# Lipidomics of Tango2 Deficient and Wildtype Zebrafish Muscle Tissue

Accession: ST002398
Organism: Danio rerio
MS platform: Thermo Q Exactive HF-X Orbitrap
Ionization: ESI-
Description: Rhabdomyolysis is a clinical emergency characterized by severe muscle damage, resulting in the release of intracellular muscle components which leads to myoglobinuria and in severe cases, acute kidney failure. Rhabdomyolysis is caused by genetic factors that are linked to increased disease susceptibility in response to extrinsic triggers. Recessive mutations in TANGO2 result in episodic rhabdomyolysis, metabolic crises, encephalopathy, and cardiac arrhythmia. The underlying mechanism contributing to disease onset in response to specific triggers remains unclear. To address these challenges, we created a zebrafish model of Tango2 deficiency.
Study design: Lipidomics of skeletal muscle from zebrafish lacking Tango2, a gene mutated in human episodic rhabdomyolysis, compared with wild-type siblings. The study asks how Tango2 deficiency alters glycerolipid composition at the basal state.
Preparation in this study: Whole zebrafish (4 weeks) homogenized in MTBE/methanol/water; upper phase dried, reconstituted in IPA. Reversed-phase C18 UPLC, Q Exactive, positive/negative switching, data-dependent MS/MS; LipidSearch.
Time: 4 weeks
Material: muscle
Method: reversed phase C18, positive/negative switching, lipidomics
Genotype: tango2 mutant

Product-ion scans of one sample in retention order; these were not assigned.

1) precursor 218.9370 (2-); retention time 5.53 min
160.842,"100" / 174.990,"53" / 201.834,"51" / 198.982,"37" / 129.866,"37" / 198.999,"30" / 178.992,"27" / 201.880,"21" / 184.877,"20" / 202.887,"19" / 170.987,"18" / 61.987,"17" / 175.037,"17" / 127.869,"16" / 60.922,"16" / 158.893,"14" / 128.870,"14" / 154.992,"13" / 190.992,"12" / 161.856,"11"

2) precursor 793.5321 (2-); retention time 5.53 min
279.234,"100" / 793.529,"51" / 60.928,"33" / 709.367,"30" / 697.174,"23" / 166.058,"21" / 166.603,"20" / 122.645,"19" / 140.153,"18" / 66.917,"18"

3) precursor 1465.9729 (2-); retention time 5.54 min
709.550,"100" / 112.054,"30" / 144.917,"28" / 110.324,"24"

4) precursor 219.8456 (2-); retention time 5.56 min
219.846,"100" / 160.842,"5" / 202.887,"2" / 129.867,"2" / 201.835,"2" / 184.876,"1" / 201.880,"1" / 161.857,"1"

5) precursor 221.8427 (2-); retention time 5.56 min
221.843,"100" / 162.839,"8" / 203.832,"2" / 176.837,"2" / 204.883,"1" / 186.873,"1" / 203.877,"1" / 202.886,"1" / 201.879,"1" / 219.845,"1" / 184.876,"1"

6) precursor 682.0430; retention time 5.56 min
453.034,"100" / 682.044,"49" / 213.014,"40" / 143.011,"18" / 219.005,"15" / 239.012,"10" / 650.057,"9" / 387.877,"5" / 229.012,"4" / 92.995,"4" / 536.227,"4" / 406.688,"4"

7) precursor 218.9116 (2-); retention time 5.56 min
160.842,"100" / 174.989,"86" / 201.835,"51" / 129.867,"41" / 198.999,"36" / 170.987,"33" / 178.992,"29" / 198.981,"28" / 127.869,"25" / 184.876,"24" / 201.879,"23" / 128.870,"20" / 190.992,"19" / 202.888,"19" / 61.987,"17" / 132.990,"16" / 175.037,"16" / 158.893,"16" / 166.866,"14" / 237.856,"13" / 60.580,"13" / 161.856,"12"

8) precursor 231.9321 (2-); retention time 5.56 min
127.870,"100" / 175.941,"64" / 99.925,"58" / 115.920,"43" / 187.942,"40" / 143.951,"34" / 116.928,"29" / 159.860,"29" / 186.934,"28" / 181.898,"25" / 100.933,"23" / 129.936,"22" / 142.944,"20" / 218.682,"19" / 144.923,"15" / 84.938,"13" / 204.884,"12" / 128.877,"12" / 186.919,"11" / 113.941,"10" / 157.930,"9" / 218.924,"8"

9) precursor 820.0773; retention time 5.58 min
820.077,"100" / 452.904,"19" / 200.956,"16" / 249.961,"16" / 142.897,"15" / 148.825,"15" / 552.426,"15" / 292.975,"14"

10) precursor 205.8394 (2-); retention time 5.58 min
125.872,"100" / 160.842,"28" / 161.849,"27" / 157.863,"26" / 205.841,"4" / 217.301,"3" / 123.877,"2"

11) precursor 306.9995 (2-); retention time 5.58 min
307.000,"100" / 286.992,"26" / 266.989,"8" / 219.308,"6" / 96.959,"6" / 247.001,"5" / 219.333,"4" / 60.562,"4" / 278.983,"3" / 240.990,"3" / 259.001,"3" / 59.027,"2" / 223.000,"2" / 61.579,"2" / 61.987,"2" / 161.545,"2" / 152.346,"2" / 79.207,"2" / 116.994,"2" / 192.513,"2" / 57.521,"2"

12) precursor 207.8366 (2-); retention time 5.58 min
127.870,"100" / 125.872,"53" / 163.847,"42" / 162.839,"41" / 159.860,"23" / 157.863,"14" / 215.258,"9" / 207.838,"5"

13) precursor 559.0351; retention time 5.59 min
559.036,"100" / 215.237,"16" / 215.264,"11" / 188.956,"2" / 529.492,"2" / 451.024,"2" / 234.057,"2" / 98.086,"2"

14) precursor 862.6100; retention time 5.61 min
711.014,"100" / 60.927,"84" / 213.013,"76" / 534.284,"33" / 610.464,"28" / 76.926,"25" / 140.928,"24" / 155.162,"22"

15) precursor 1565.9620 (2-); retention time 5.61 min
301.649,"100" / 711.111,"71" / 702.802,"50" / 702.669,"45" / 822.399,"41" / 901.419,"41" / 702.358,"38" / 735.649,"37" / 128.740,"36" / 192.101,"35" / 165.864,"33"

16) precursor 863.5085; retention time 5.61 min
213.014,"100" / 271.842,"38" / 363.126,"37" / 153.995,"36" / 608.689,"34" / 274.192,"34" / 79.004,"34" / 77.025,"33" / 250.162,"29"

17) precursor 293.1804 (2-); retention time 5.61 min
293.180,"100" / 96.959,"53" / 215.636,"13" / 252.989,"3" / 272.996,"3" / 60.783,"2" / 162.839,"2" / 164.835,"2" / 242.988,"1" / 60.779,"1"

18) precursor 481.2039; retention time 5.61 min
481.203,"100" / 211.077,"19" / 227.107,"18" / 461.002,"9" / 133.065,"7" / 440.998,"5" / 420.993,"4" / 280.298,"3" / 207.958,"3" / 206.001,"3" / 206.079,"3" / 400.991,"3" / 302.901,"3"

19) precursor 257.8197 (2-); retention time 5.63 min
221.843,"100" / 219.846,"45" / 257.819,"2"

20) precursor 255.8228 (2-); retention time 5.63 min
219.846,"100"

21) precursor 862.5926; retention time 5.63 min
219.023,"100" / 213.015,"97" / 219.048,"61" / 747.339,"45" / 130.135,"41" / 74.924,"38"

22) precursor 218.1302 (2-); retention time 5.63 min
127.870,"100" / 159.860,"26" / 128.878,"7" / 181.897,"5" / 174.990,"5" / 172.868,"4" / 158.846,"3"

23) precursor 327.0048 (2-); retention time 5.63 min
327.006,"100" / 307.001,"24" / 217.019,"14" / 286.991,"9" / 278.990,"3" / 60.651,"3" / 303.585,"2" / 242.988,"2" / 58.002,"2" / 100.661,"2" / 102.220,"2" / 111.206,"2" / 84.075,"2"

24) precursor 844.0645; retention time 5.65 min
215.991,"100" / 215.964,"48" / 513.886,"15" / 817.408,"15" / 125.037,"13"

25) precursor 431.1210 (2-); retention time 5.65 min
231.075,"100" / 199.038,"63" / 173.058,"42" / 215.983,"18" / 431.115,"15" / 411.007,"10" / 215.948,"8" / 162.839,"7" / 60.923,"6" / 301.704,"6" / 231.010,"5" / 231.101,"5" / 143.050,"5" / 370.988,"5" / 171.056,"5" / 60.736,"4" / 390.987,"4" / 160.842,"3" / 211.071,"3" / 63.000,"3" / 77.175,"3" / 74.588,"3"

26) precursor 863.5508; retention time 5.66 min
60.921,"100" / 301.711,"90" / 213.014,"81" / 202.070,"43" / 695.124,"41" / 96.120,"41" / 828.151,"39" / 730.610,"39" / 845.830,"38" / 266.048,"36"

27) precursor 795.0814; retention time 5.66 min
218.057,"100" / 795.075,"62" / 571.577,"27" / 247.837,"24" / 394.170,"23" / 707.900,"23" / 494.089,"23" / 339.741,"22" / 220.163,"21" / 98.987,"20"

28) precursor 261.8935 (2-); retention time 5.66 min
219.845,"100" / 261.893,"58" / 223.839,"53" / 246.869,"38" / 228.904,"23" / 160.842,"20" / 242.919,"19" / 210.893,"10" / 279.858,"9" / 225.837,"9" / 224.910,"8" / 202.888,"8" / 218.050,"8" / 220.854,"6" / 99.925,"5" / 60.601,"4" / 184.877,"4" / 243.811,"4" / 218.025,"4" / 225.799,"4" / 162.839,"3" / 166.867,"3"

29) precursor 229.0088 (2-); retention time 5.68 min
229.010,"100" / 80.916,"34" / 125.873,"10" / 181.897,"7" / 209.003,"4" / 188.997,"3" / 204.884,"3" / 218.742,"2" / 100.925,"2" / 142.992,"2" / 157.863,"2" / 182.954,"2" / 99.925,"2" / 92.995,"2" / 202.888,"2" / 181.009,"2" / 184.877,"1" / 178.993,"1" / 185.059,"1" / 186.874,"1" / 60.920,"1" / 184.923,"1"

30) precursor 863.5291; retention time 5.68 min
219.106,"100" / 213.015,"76" / 219.131,"70" / 505.314,"35" / 218.786,"34" / 770.180,"32"

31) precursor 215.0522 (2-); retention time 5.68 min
125.872,"100" / 157.863,"29" / 194.987,"9" / 182.859,"6" / 126.880,"6" / 166.992,"5" / 122.893,"5" / 170.871,"3" / 128.995,"3" / 159.042,"3" / 153.128,"3" / 195.006,"3" / 218.996,"3" / 219.021,"3" / 186.897,"2" / 197.118,"2"

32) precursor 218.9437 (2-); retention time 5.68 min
160.842,"100" / 201.835,"53" / 174.990,"46" / 129.867,"38" / 198.983,"25" / 199.000,"25" / 175.037,"18" / 201.879,"18" / 184.876,"18" / 202.887,"18" / 170.987,"15" / 127.869,"13" / 166.866,"13" / 128.870,"12" / 132.990,"11" / 61.987,"11" / 154.992,"11" / 178.992,"10" / 60.569,"10" / 158.892,"10" / 161.856,"10"

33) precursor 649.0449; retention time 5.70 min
649.046,"100" / 435.023,"17" / 215.179,"12" / 215.205,"5" / 629.042,"3" / 580.054,"3" / 213.014,"3" / 387.026,"2" / 436.032,"2" / 267.254,"1"

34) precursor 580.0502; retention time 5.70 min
580.050,"100" / 367.036,"9" / 560.045,"2" / 559.036,"2" / 60.923,"2" / 491.047,"2" / 160.841,"1" / 540.032,"1" / 50.961,"1"

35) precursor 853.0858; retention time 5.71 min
216.078,"100" / 853.078,"65" / 216.104,"36" / 735.536,"13" / 69.989,"11"

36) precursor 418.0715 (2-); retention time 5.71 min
162.839,"100" / 418.077,"27" / 216.096,"18" / 160.841,"6" / 60.725,"5" / 164.835,"3" / 120.027,"2"

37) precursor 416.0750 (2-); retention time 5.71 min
160.842,"100" / 216.093,"19" / 162.839,"9" / 60.725,"4" / 301.658,"4" / 60.722,"3" / 64.943,"2" / 125.873,"2" / 169.989,"2"

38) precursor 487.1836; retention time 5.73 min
259.107,"100" / 487.183,"74" / 73.040,"63" / 215.779,"40" / 414.166,"9" / 173.058,"8" / 125.873,"7" / 301.706,"6" / 85.040,"5" / 160.841,"4" / 184.153,"4" / 406.999,"4" / 466.996,"4" / 419.009,"4" / 276.129,"3" / 226.150,"3" / 220.134,"3"

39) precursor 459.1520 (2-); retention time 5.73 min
245.091,"100" / 459.153,"25" / 219.101,"9" / 162.838,"3" / 160.841,"3" / 60.568,"3" / 359.562,"2" / 90.174,"2"

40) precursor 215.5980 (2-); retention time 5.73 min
125.872,"100" / 157.863,"28" / 126.880,"7" / 170.871,"4" / 194.987,"3" / 166.992,"3" / 219.113,"2" / 122.893,"2"

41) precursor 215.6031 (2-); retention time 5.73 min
125.872,"100" / 157.863,"27" / 126.880,"8" / 170.870,"5" / 194.988,"3" / 122.893,"3" / 166.992,"2"

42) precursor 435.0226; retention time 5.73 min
435.024,"100" / 215.935,"5" / 415.024,"3" / 327.005,"2" / 347.012,"2" / 395.009,"1" / 367.009,"1" / 374.989,"1" / 307.000,"1"

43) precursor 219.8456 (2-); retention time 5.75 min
219.846,"100" / 160.842,"9" / 129.866,"2" / 202.887,"2" / 201.835,"2" / 184.876,"1" / 201.880,"1" / 159.893,"1" / 161.856,"1" / 166.866,"1"

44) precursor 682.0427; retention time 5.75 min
453.034,"100" / 682.043,"55" / 213.014,"36" / 143.010,"18" / 60.928,"12" / 650.056,"12" / 239.011,"7" / 270.861,"4" / 160.842,"4" / 159.195,"4" / 70.983,"4" / 267.255,"4"

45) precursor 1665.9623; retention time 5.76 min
219.012,"100" / 1178.411,"24" / 1410.320,"24" / 1338.379,"23" / 1209.322,"23" / 164.067,"23" / 414.839,"21" / 403.635,"21" / 383.641,"20" / 177.971,"20" / 302.173,"19" / 189.437,"19"

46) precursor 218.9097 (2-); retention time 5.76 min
160.842,"100" / 174.990,"39" / 201.835,"29" / 129.867,"23" / 198.981,"21" / 170.987,"20" / 198.999,"19" / 175.037,"15" / 178.992,"15" / 190.992,"13" / 201.879,"13" / 127.870,"11" / 202.887,"11" / 184.876,"10" / 128.870,"10" / 61.987,"9" / 158.892,"8" / 60.570,"7"

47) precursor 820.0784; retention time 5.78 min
216.041,"100" / 820.074,"72" / 511.535,"13" / 142.041,"11" / 540.468,"10" / 562.574,"10" / 656.205,"9" / 216.021,"8"

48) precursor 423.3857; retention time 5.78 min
423.386,"100" / 216.066,"17" / 402.987,"3" / 166.832,"3" / 334.997,"2" / 382.998,"2" / 362.986,"2" / 124.971,"2" / 61.938,"2" / 224.965,"2"

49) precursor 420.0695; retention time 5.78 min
164.836,"100" / 420.071,"31" / 162.838,"6" / 60.926,"2" / 383.107,"2"

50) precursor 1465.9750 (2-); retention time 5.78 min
219.369,"100" / 281.382,"39" / 1104.980,"38" / 152.444,"34" / 178.533,"33"

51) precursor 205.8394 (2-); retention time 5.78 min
125.872,"100" / 160.842,"27" / 161.849,"27" / 157.863,"24" / 205.840,"3"

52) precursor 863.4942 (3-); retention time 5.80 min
217.505,"100" / 435.022,"36" / 650.049,"20"

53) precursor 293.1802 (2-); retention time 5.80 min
293.180,"100" / 96.959,"51" / 252.986,"4" / 217.505,"3" / 272.997,"3" / 301.702,"2" / 244.985,"2" / 164.836,"1"

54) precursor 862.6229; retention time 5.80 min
213.015,"100" / 215.192,"51" / 301.704,"40" / 357.706,"39" / 302.810,"36" / 475.491,"35"

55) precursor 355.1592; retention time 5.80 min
116.928,"100" / 355.158,"87" / 99.925,"41" / 115.920,"19" / 100.933,"18" / 314.988,"15" / 334.992,"10" / 84.938,"8" / 343.159,"8" / 294.982,"5" / 275.864,"4" / 52.040,"3"

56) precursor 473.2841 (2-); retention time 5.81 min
473.283,"100" / 215.686,"23" / 215.660,"12" / 60.772,"7" / 205.160,"4" / 452.988,"4" / 485.511,"4" / 271.350,"3" / 75.585,"3" / 432.970,"3" / 451.488,"3" / 54.192,"3" / 91.688,"3" / 57.418,"3" / 157.885,"3" / 171.347,"3" / 116.844,"3"

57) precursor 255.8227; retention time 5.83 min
219.846,"100"

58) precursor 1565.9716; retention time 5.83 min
301.722,"100" / 710.284,"99" / 710.505,"78" / 301.618,"72" / 250.290,"62" / 381.783,"59" / 1031.731,"53" / 295.069,"53" / 114.005,"52" / 261.412,"51"

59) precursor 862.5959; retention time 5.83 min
213.014,"100" / 701.422,"94" / 60.923,"82" / 301.706,"75" / 795.114,"49" / 454.014,"45" / 60.920,"43" / 359.039,"39" / 75.938,"37"

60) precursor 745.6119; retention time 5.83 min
219.039,"100" / 134.972,"27" / 101.065,"27" / 239.892,"27" / 536.953,"26" / 143.926,"26" / 314.039,"25" / 213.958,"24"
